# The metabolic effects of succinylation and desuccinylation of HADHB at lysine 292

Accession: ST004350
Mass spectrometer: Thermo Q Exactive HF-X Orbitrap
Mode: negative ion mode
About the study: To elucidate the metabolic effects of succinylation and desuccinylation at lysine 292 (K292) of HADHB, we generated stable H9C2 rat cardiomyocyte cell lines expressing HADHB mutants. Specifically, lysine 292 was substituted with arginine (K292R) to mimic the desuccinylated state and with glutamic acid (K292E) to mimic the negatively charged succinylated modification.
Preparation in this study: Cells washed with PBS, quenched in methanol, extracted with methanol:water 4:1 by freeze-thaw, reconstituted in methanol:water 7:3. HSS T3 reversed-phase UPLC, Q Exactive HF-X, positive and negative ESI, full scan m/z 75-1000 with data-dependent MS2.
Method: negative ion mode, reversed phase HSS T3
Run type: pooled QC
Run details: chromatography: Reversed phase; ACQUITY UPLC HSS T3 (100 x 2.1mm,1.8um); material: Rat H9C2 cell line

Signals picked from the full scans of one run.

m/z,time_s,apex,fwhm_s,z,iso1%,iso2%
516.6045,45,4.6e6,4,-,-,-
520.6048,45,4.5e6,5,-,-,-
485.6651,45,4.4e6,7,-,-,-
812.3947,45,4.0e6,4,-,-,-
515.6464,45,3.8e6,11,-,-,-
566.5816,45,3.7e6,4,-,-,-
404.6841,45,3.3e6,4,-,-,-
600.6018,45,3.3e6,12,-,-,-
619.5499,45,2.9e6,4,-,-,-
456.6544,45,2.8e6,4,-,-,-
790.4282,45,2.6e6,4,-,-,-
553.6120,45,2.4e6,5,-,-,-
366.7786,45,2.3e6,13,-,-,-
510.6191,45,2.0e6,3,-,-,-
368.7755,45,2.0e6,3,-,-,-
297.8820,45,1.9e6,4,-,-,-
464.6406,45,1.8e6,5,-,-,-
450.6641,45,1.8e6,4,-,-,-
400.7214,45,1.7e6,12,-,-,-
116.9764,45,1.7e6,4,-,-,-
448.6680,46,6.1e6,5,-,-,-
518.6069,46,5.6e6,5,-,-,-
274.7922,46,5.1e6,6,-,-,-
620.5443,46,4.9e6,4,-,-,-
404.7323,46,4.7e6,5,-,-,-
462.6423,46,4.6e6,4,-,-,-
412.9626,46,4.6e6,4,-,-,-
522.6380,46,4.5e6,4,-,-,-
498.6393,46,4.2e6,7,-,-,-
355.0038,46,4.2e6,4,-,-,-
112.8950,46,3.9e6,5,-,-,-
410.9655,46,3.8e6,4,-,-,-
456.6862,46,3.8e6,5,-,-,-
346.7754,46,3.7e6,7,-,-,-
542.6330,46,3.5e6,8,-,-,-
399.7261,46,3.5e6,5,-,-,-
470.9229,46,3.3e6,4,-,-,-
286.8188,46,3.0e6,6,-,-,-
369.7479,46,3.0e6,6,-,-,-
581.5902,46,2.9e6,6,-,-,-
402.7379,46,2.7e6,7,-,-,-
508.6245,46,2.6e6,4,-,-,-
406.7315,46,2.5e6,6,-,-,-
189.9879,46,2.5e6,10,-,-,-
174.0880,46,2.4e6,3,-,-,-
364.7796,46,2.1e6,13,-,-,-
455.6880,46,2.1e6,6,-,-,-
170.8541,46,2.0e6,5,-,-,-
299.8797,46,1.9e6,15,-,-,-
762.4917,46,1.8e6,8,-,-,-
472.9201,46,1.6e6,3,-,-,-
474.6538,46,1.5e6,3,-,-,-
225.9859,46,6.1e6,12,-,-,-
139.9837,46,5.9e6,4,-,-,-
506.6231,46,5.4e6,5,-,-,-
392.7538,46,4.6e6,7,-,-,-
206.0011,46,4.0e6,6,-,-,-
428.7051,46,3.7e6,6,-,-,-
508.6676,46,3.6e6,4,-,-,-
288.8159,46,3.5e6,7,-,-,-
493.6535,46,3.3e6,4,-,-,-
344.7783,46,3.3e6,7,-,-,-
448.7142,46,3.3e6,13,-,-,-
574.6070,46,2.8e6,10,-,-,-
370.7499,46,2.7e6,7,-,-,-
468.9246,46,2.3e6,5,-,-,-
168.0272,46,1.9e6,7,-,-,-
227.9827,46,1.7e6,6,-,-,-
343.9004,46,1.5e6,13,-,-,-
241.9213,46,1.5e6,10,-,-,-
199.0367,47,5.4e6,3,-,-,-
408.7408,47,5.2e6,10,-,-,-
446.7162,47,4.9e6,13,-,-,-
611.1437,47,3.4e6,4,-,-,-
283.9445,47,3.2e6,6,-,-,-
229.0482,47,3.0e6,3,-,-,-
144.9661,47,2.9e6,3,-,-,-
145.0131,47,1.9e6,4,-,-,-
575.5990,47,1.7e6,10,-,-,-
187.9895,48,6.0e6,2,-,-,-
386.0149,48,3.9e6,3,-,-,-
164.0111,48,3.1e6,4,-,-,-
304.0624,48,3.0e6,4,-,-,-
281.0360,48,2.8e6,2,-,-,-
180.0658,48,2.4e6,3,-,-,-
285.9418,48,2.1e6,6,-,-,-
243.0622,48,2.0e6,7,-,-,-
341.9030,48,1.8e6,13,-,-,-
156.9315,48,1.7e6,12,-,-,-
148.0431,48,1.6e6,5,-,-,-
170.9011,48,1.6e6,12,-,-,-
466.7236,49,6.1e6,14,-,-,-
490.7631,49,4.2e6,10,-,-,-
306.8220,49,4.0e6,14,-,-,-
151.0615,49,3.6e6,4,-,-,-
168.0458,49,2.6e6,4,-,-,-
188.0450,49,2.0e6,3,-,-,-
115.0025,49,1.8e6,4,-,-,-
178.9245,49,1.7e6,8,-,-,-
130.0498,49,1.7e6,17,-,-,-
480.6971,49,1.6e6,10,-,-,-
330.8667,49,1.4e6,4,-,-,-
238.8806,49,1.1e6,6,-,-,-
92.9215,49,5.2e6,7,-,-,-
316.8714,49,5.0e6,4,-,-,-
432.8094,49,4.6e6,6,-,-,-
223.0195,49,4.4e6,4,-,-,-
338.9365,49,4.4e6,4,-,-,-
258.9132,49,4.3e6,11,-,-,-
308.8195,49,4.3e6,14,-,-,-
296.8386,49,4.2e6,7,-,-,-
406.7627,49,4.1e6,13,-,-,-
280.9778,49,3.8e6,4,-,-,-
608.6777,49,3.6e6,8,-,-,-
430.8090,49,3.5e6,7,-,-,-
606.6839,49,3.4e6,10,-,-,-
318.8670,49,3.0e6,7,-,-,-
396.8949,49,2.9e6,4,-,-,-
340.9346,49,2.8e6,4,-,-,-
310.8166,49,2.4e6,13,-,-,-
398.8925,49,2.1e6,4,-,-,-
374.8259,49,1.9e6,5,-,-,-
456.8526,49,1.7e6,4,-,-,-
92.9159,49,1.5e6,7,-,-,-
318.9351,49,1.4e6,10,-,-,-
260.9275,49,1.3e6,4,-,-,-
318.8862,50,4.7e6,4,-,-,-
524.6795,50,4.4e6,14,-,-,-
376.8471,50,2.9e6,4,-,-,-
488.7670,50,2.8e6,6,-,-,-
206.9379,50,2.3e6,6,-,-,-
469.6973,50,2.3e6,7,-,-,-
286.9440,50,2.1e6,4,-,-,-
454.8532,50,2.0e6,5,-,-,-
269.0877,50,1.9e6,3,-,-,-
380.8140,50,1.7e6,4,-,-,-
324.8516,50,1.7e6,5,-,-,-
344.9020,50,1.6e6,3,-,-,-
228.9850,50,1.6e6,3,-,-,-
346.9006,50,1.6e6,4,-,-,-
118.9634,50,1.5e6,7,-,-,-
260.9107,50,1.5e6,4,-,-,-
137.1300,51,4.8e6,5,-,-,-
204.9411,51,3.9e6,6,-,-,-
548.7229,51,3.6e6,7,-,-,-
322.8557,51,3.5e6,5,-,-,-
264.8968,51,2.9e6,5,-,-,-
262.8994,51,2.7e6,5,-,-,-
434.8071,51,2.3e6,5,-,-,-
522.6829,51,2.3e6,13,-,-,-
527.6571,51,2.1e6,4,-,-,-
320.8589,51,2.0e6,4,-,-,-
310.7977,51,2.0e6,5,-,-,-
820.4455,51,1.9e6,5,-,-,-
580.6428,51,1.8e6,7,-,-,-
208.9827,51,1.5e6,4,-,-,-
470.7482,51,1.5e6,7,-,-,-
408.7645,52,5.9e6,11,-,-,-
464.7230,52,3.8e6,13,-,-,-
588.6164,52,3.7e6,13,-,-,-
642.5802,52,3.4e6,13,-,-,-
513.6485,52,3.3e6,5,-,-,-
126.9971,52,2.8e6,4,-,-,-
816.4614,52,2.5e6,4,-,-,-
616.5478,52,1.7e6,5,-,-,-
532.6960,52,1.5e6,9,-,-,-
154.8868,52,1.4e6,5,-,-,-
208.8329,52,1.3e6,5,-,-,-
542.6304,52,4.0e6,6,-,-,-
508.7168,52,2.0e6,4,-,-,-
457.6851,52,1.6e6,4,-,-,-
117.0183,53,4.8e6,6,-,-,-
644.5746,53,4.2e6,4,-,-,-
604.5877,53,2.8e6,13,-,-,-
564.6321,53,2.6e6,13,-,-,-
497.6806,53,2.2e6,6,-,-,-
499.6751,53,1.7e6,4,-,-,-
448.7617,53,1.7e6,4,-,-,-
266.8205,53,1.4e6,5,-,-,-
474.7371,53,1.3e6,4,-,-,-
356.8228,53,1.3e6,6,-,-,-
128.0398,53,1.1e6,12,-,-,-
96.9864,54,4.7e6,11,-,-,-
396.7316,54,2.6e6,13,-,-,-
523.6335,54,2.5e6,13,-,-,-
603.5836,54,2.3e6,12,-,-,-
444.7205,54,2.3e6,7,-,-,-
598.6080,54,2.1e6,13,-,-,-
406.7332,54,1.1e6,4,-,-,-
94.9312,55,2.6e6,5,-,-,-
414.7341,55,2.3e6,13,-,-,-
501.6353,55,1.3e6,4,-,-,-
112.0505,57,6.1e6,3,-,-,-
171.0269,57,5.7e6,2,-,-,-
255.2317,57,4.7e6,3,-,-,-
200.9722,57,3.9e6,3,-,-,-
260.9757,57,3.9e6,2,-,-,-
396.8941,57,3.5e6,3,-,-,-
113.0234,57,3.4e6,4,-,-,-
103.0388,57,3.3e6,4,-,-,-
161.9927,57,2.2e6,3,-,-,-
357.8387,57,1.3e6,6,-,-,-
143.0340,57,1.1e6,3,-,-,-
168.0421,58,5.1e6,5,-,-,-
140.0105,58,4.6e6,4,-,-,-
203.0198,58,4.1e6,5,-,-,-
242.0793,58,3.5e6,3,-,-,-
115.0390,58,3.2e6,5,-,-,-
240.9765,58,2.8e6,5,-,-,-
79.9564,58,1.9e6,3,-,-,-
239.9243,58,1.8e6,16,-,-,-
178.0059,58,1.8e6,5,-,-,-
328.0581,58,1.5e6,3,-,-,-
297.8830,58,1.2e6,8,-,-,-
355.8414,58,1.1e6,4,-,-,-
142.0500,58,1.1e6,9,-,-,-
335.0681,58,5.8e6,3,-,-,-
130.0613,58,5.6e6,5,-,-,-
415.0066,58,4.3e6,4,-,-,-
243.9658,58,4.1e6,4,-,-,-
244.0217,58,3.5e6,3,-,-,-
183.9619,58,3.2e6,5,-,-,-
280.0345,58,3.2e6,3,-,-,-
166.0377,58,2.7e6,4,-,-,-
158.8454,58,2.7e6,7,-,-,-
174.0877,58,2.4e6,5,-,-,-
126.0021,58,2.4e6,4,-,-,-
168.0271,58,2.3e6,5,-,-,-
217.0483,58,2.2e6,7,-,-,-
301.9240,58,1.8e6,6,-,-,-
227.9830,58,1.6e6,8,-,-,-
131.0817,58,1.5e6,3,-,-,-
181.0377,58,1.4e6,3,-,-,-
417.0049,58,1.3e6,4,-,-,-
217.0160,58,1.2e6,4,-,-,-
214.0474,58,1.1e6,11,-,-,-
474.7389,58,7.7e5,7,-,-,-
256.0593,59,6.1e6,6,-,-,-
266.0036,59,4.4e6,4,-,-,-
390.7572,59,4.0e6,8,-,-,-
96.9608,59,4.0e6,5,-,-,-
386.7611,59,3.8e6,8,-,-,-
287.9852,59,2.6e6,3,-,-,-
258.0561,59,2.1e6,6,-,-,-
508.7168,59,2.0e6,8,-,-,-
131.0339,59,2.0e6,14,-,-,-
472.9659,59,1.9e6,4,-,-,-
96.9173,59,1.2e6,8,-,-,-
402.7370,59,1.1e6,8,-,-,-
172.8295,59,1.1e6,8,-,-,-
274.8387,60,6.0e6,8,-,-,-
390.8021,60,5.5e6,10,-,-,-
248.8627,60,5.2e6,10,-,-,-
250.8597,60,5.1e6,9,-,-,-
170.9010,60,4.4e6,9,-,-,-
136.9165,60,3.9e6,11,-,-,-
448.7603,60,2.4e6,8,-,-,-
394.7965,60,1.9e6,9,-,-,-
172.8982,60,1.7e6,8,-,-,-
138.9134,60,1.7e6,8,-,-,-
334.7948,60,1.7e6,5,-,-,-
344.7776,60,1.6e6,8,-,-,-
172.8419,60,1.5e6,8,-,-,-
230.8574,60,1.5e6,5,-,-,-
408.7732,60,1.3e6,8,-,-,-
377.0834,60,1.3e6,4,-,-,-
480.1116,60,1.2e6,5,-,-,-
466.7336,60,1.0e6,5,-,-,-
532.6960,60,8.6e5,7,-,-,-
193.8148,60,8.6e5,8,-,-,-
276.8836,61,5.5e6,11,-,-,-
197.0216,61,5.2e6,11,-,-,-
252.8568,61,1.7e6,10,-,-,-
356.8235,61,1.4e6,5,-,-,-
336.8395,61,1.4e6,8,-,-,-
106.9795,61,7.8e5,10,-,-,-
392.8002,62,5.7e6,9,-,-,-
310.8636,62,1.8e6,8,-,-,-
452.7560,62,1.6e6,10,-,-,-
534.7411,62,1.3e6,8,-,-,-
470.7432,62,1.3e6,7,-,-,-
112.8950,62,1.3e6,6,-,-,-
406.7301,62,1.3e6,6,-,-,-
312.8601,62,1.1e6,8,-,-,-
128.9768,62,8.9e5,5,-,-,-
278.8582,62,8.5e5,5,-,-,-
402.6879,62,8.1e5,4,-,-,-
388.7580,62,5.9e6,8,-,-,-
199.0183,62,1.7e6,11,-,-,-
201.8008,62,1.6e6,9,-,-,-
404.7324,62,1.4e6,8,-,-,-
159.9641,62,1.0e6,6,-,-,-
510.7182,62,9.8e5,8,-,-,-
102.0185,62,8.6e5,11,-,-,-
105.0180,63,5.5e6,6,-,-,-
348.7716,63,1.5e6,7,-,-,-
150.0008,63,1.3e6,10,-,-,-
233.1538,63,1.0e6,12,-,-,-
259.8075,63,7.9e5,4,-,-,-
474.7861,65,1.8e6,8,-,-,-
152.8715,65,9.8e5,5,-,-,-
171.0066,65,9.3e5,7,-,-,-
452.8034,66,3.7e6,9,-,-,-
252.9039,66,3.4e6,10,-,-,-
256.8756,66,1.7e6,10,-,-,-
594.7433,66,9.5e5,4,-,-,-
454.8003,67,3.1e6,3,-,-,-
514.8005,67,3.0e6,3,-,-,-
396.8422,67,2.7e6,19,-,-,-
229.0110,67,2.1e6,8,-,-,-
156.9899,68,5.9e6,4,-,-,-
576.8026,68,5.8e6,4,-,-,-
412.8821,68,5.6e6,4,-,-,-
554.8239,68,5.3e6,4,-,-,-
240.9765,68,5.0e6,5,-,-,-
273.0377,68,4.8e6,6,-,-,-
252.4901,68,3.9e6,8,-,-,-
185.0214,68,2.4e6,12,-,-,-
241.0113,68,1.9e6,4,-,-,-
178.9719,68,1.8e6,3,-,-,-
96.7186,68,1.5e6,6,-,-,-
352.8593,68,1.4e6,4,-,-,-
187.0387,68,5.1e6,7,-,-,-
112.0391,68,4.5e6,4,-,-,-
292.9220,68,4.2e6,6,-,-,-
136.8908,68,4.1e6,4,-,-,-
246.0204,68,3.8e6,4,-,-,-
168.9899,68,3.3e6,5,-,-,-
308.0991,68,2.6e6,13,-,-,-
184.0193,68,2.1e6,7,-,-,-
190.0169,68,2.1e6,9,-,-,-
196.9498,68,1.7e6,5,-,-,-
628.0547,68,1.6e6,14,-,-,-
114.9319,69,5.9e6,3,-,-,-
338.9873,69,5.5e6,6,-,-,-
545.9798,69,4.6e6,6,-,-,-
362.0500,69,4.4e6,4,-,-,-
126.9972,69,4.3e6,4,-,-,-
147.0290,69,3.9e6,5,-,-,-
633.1291,69,3.7e6,5,-,-,-
174.0399,69,3.4e6,3,-,-,-
76.5181,69,3.3e6,4,-,-,-
166.0169,69,3.2e6,4,-,-,-
218.0396,69,3.2e6,3,-,-,-
154.9175,69,3.2e6,9,-,-,-
481.9756,69,2.9e6,7,-,-,-
482.9606,69,2.4e6,7,-,-,-
129.0317,69,2.3e6,5,-,-,-
216.9182,70,5.6e6,7,-,-,-
372.1046,70,5.2e6,3,-,-,-
122.0236,70,4.2e6,4,-,-,-
111.0075,70,3.6e6,4,-,-,-
466.0137,70,3.5e6,3,-,-,-
782.0619,70,3.5e6,4,-,-,-
208.0281,70,3.2e6,4,-,-,-
166.0082,70,2.5e6,6,-,-,-
160.0603,70,2.5e6,9,-,-,-
97.2192,70,1.7e6,11,-,-,-
79.9561,70,1.7e6,4,-,-,-
190.0712,70,1.6e6,7,-,-,-
206.0198,70,5.2e6,5,-,-,-
412.1165,70,4.4e6,4,-,-,-
115.0025,70,3.6e6,13,-,-,-
238.0247,70,3.5e6,5,-,-,-
448.0060,70,3.3e6,13,-,-,-
300.0257,70,3.1e6,4,-,-,-
188.0550,70,2.1e6,5,-,-,-
185.9928,71,4.1e6,7,-,-,-
118.0286,71,3.8e6,5,-,-,-
337.0436,71,3.2e6,6,-,-,-
163.0391,71,1.7e6,4,-,-,-
288.0064,72,4.6e6,5,-,-,-
333.0949,72,3.6e6,5,-,-,-
228.0017,72,3.4e6,4,-,-,-
152.8827,72,2.4e6,5,-,-,-
383.1133,72,2.1e6,4,-,-,-
221.0666,72,2.0e6,4,-,-,-
318.8763,72,1.2e6,8,-,-,-
362.1024,72,1.1e6,11,-,-,-
228.0633,73,5.6e6,7,-,-,-
212.8866,73,5.1e6,8,-,-,-
136.1237,73,5.0e6,5,-,-,-
235.1070,73,3.6e6,4,-,-,-
334.8419,73,3.2e6,11,-,-,-
214.8833,73,3.2e6,7,-,-,-
452.8025,73,2.1e6,5,-,-,-
390.8040,73,1.9e6,6,-,-,-
280.0593,73,1.8e6,5,-,-,-
249.1445,73,1.5e6,5,-,-,-
256.8764,73,1.3e6,9,-,-,-
250.8605,73,9.7e5,8,-,-,-
195.0892,73,4.2e6,5,-,-,-
272.8417,73,3.1e6,12,-,-,-
283.1647,73,2.8e6,3,-,-,-
190.0421,73,2.7e6,5,-,-,-
201.0377,73,2.4e6,6,-,-,-
257.0892,73,2.3e6,5,-,-,-
386.0337,73,2.2e6,5,-,-,-
576.8017,73,2.0e6,7,-,-,-
166.0630,73,2.0e6,7,-,-,-
